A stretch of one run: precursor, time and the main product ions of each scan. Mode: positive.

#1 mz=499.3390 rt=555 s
499.340:100 497.335:3 497.186:3 496.416:3 480.455:3 479.484:3 440.730:3 365.128:3 312.983:3 290.247:4 285.152:3 264.274:4 260.132:3 251.254:4 211.086:3 165.930:3 164.079:3 163.080:3 139.147:3 105.030:3 95.085:3 87.042:3

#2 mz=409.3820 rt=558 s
409.380:100 407.244:24 407.210:17 339.297:17 327.300:22 259.243:18 229.201:22 227.179:16 211.152:17 201.169:18 189.170:16 188.150:27 180.182:24 175.151:17 173.131:17 149.132:32 135.114:27 133.098:19 121.101:20 107.083:18 89.030:17 85.875:16

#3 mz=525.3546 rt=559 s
525.356:100 520.913:7 505.482:7 456.352:7 385.302:7 365.857:7 365.133:10 337.188:8 337.104:12 291.240:10 270.238:9 249.188:7 228.196:7 209.090:8 189.056:8 184.879:7 139.067:7 137.133:8 133.085:7 123.117:7 109.102:7 105.069:8

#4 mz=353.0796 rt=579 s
353.077:100 351.212:59 351.076:30 350.994:20 350.342:31 335.290:21 333.204:19 320.156:20 291.984:21 283.219:20 280.233:23 240.927:24 232.963:22 226.957:19 218.915:20 195.029:29 173.149:19 152.101:19 151.094:19 147.012:25 103.870:20 90.976:24

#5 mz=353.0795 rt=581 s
353.077:54 351.333:22 351.258:21 351.214:100 351.119:34 337.205:21 335.300:29 334.348:27 301.227:23 294.203:20 271.163:21 263.093:22 226.948:34 216.929:21 173.154:22 171.052:21 164.082:30 158.966:26 152.097:29 135.081:24 124.089:24 103.081:21

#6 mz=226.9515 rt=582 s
214.997:28 212.101:6 211.164:32 211.092:25 209.156:30 204.004:24 200.198:28 196.977:32 192.240:26 158.963:100 149.128:33 149.055:35 127.108:36 105.033:68 90.976:81 86.075:28

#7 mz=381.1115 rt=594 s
379.216:57 379.177:72 341.212:57 338.113:69 337.846:56 320.168:100 312.044:56 306.162:53 257.155:57 251.047:82 239.085:79 232.971:54 232.053:58 213.110:69 195.123:67 165.158:74 158.976:53 152.006:85 147.048:96 115.113:94 106.951:75 90.974:78

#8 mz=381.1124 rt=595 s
379.217:68 379.141:100 363.310:57 338.106:62 335.275:55 333.933:67 326.916:44 273.196:65 271.222:46 243.941:45 242.930:65 237.156:69 226.952:60 203.125:65 196.126:77 179.087:62 177.010:49 176.117:62 169.079:70 163.039:76 106.949:67 101.095:68

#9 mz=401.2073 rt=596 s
399.398:15 399.308:100 399.231:17 385.213:18 359.189:23 342.175:21 334.806:16 328.154:16 321.323:15 319.160:28 285.837:19 283.262:21 267.096:27 265.967:26 258.157:25 239.107:22 238.109:39 218.768:25 189.108:33 184.890:27 182.892:28 88.108:33

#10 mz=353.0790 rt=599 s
353.077:100 351.209:9 341.006:9 336.977:9 319.764:9 298.823:8 287.197:9 285.065:7 266.168:8 256.881:10 248.896:7 231.034:7 230.138:20 215.843:7 206.048:7 174.995:9 169.972:8 151.106:9 149.060:8 148.088:11 133.112:8 117.086:7

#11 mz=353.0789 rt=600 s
353.080:100 351.212:25 336.382:25 335.333:20 334.809:17 328.164:14 318.932:21 318.194:17 312.806:18 312.128:16 306.145:16 306.082:16 296.853:17 257.015:14 250.929:15 236.877:14 234.868:14 230.143:16 220.084:14 203.020:18 180.139:18 106.037:14

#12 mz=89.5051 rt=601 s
87.092:3 87.034:4 87.003:100 86.019:5 81.964:2 79.014:7 77.996:10

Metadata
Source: Homo sapiens
MS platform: maXis
Preparation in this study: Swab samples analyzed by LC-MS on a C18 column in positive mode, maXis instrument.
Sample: method: C18 column, positive mode, maXis; material: skin swab, ear
Study: Surferbiome London
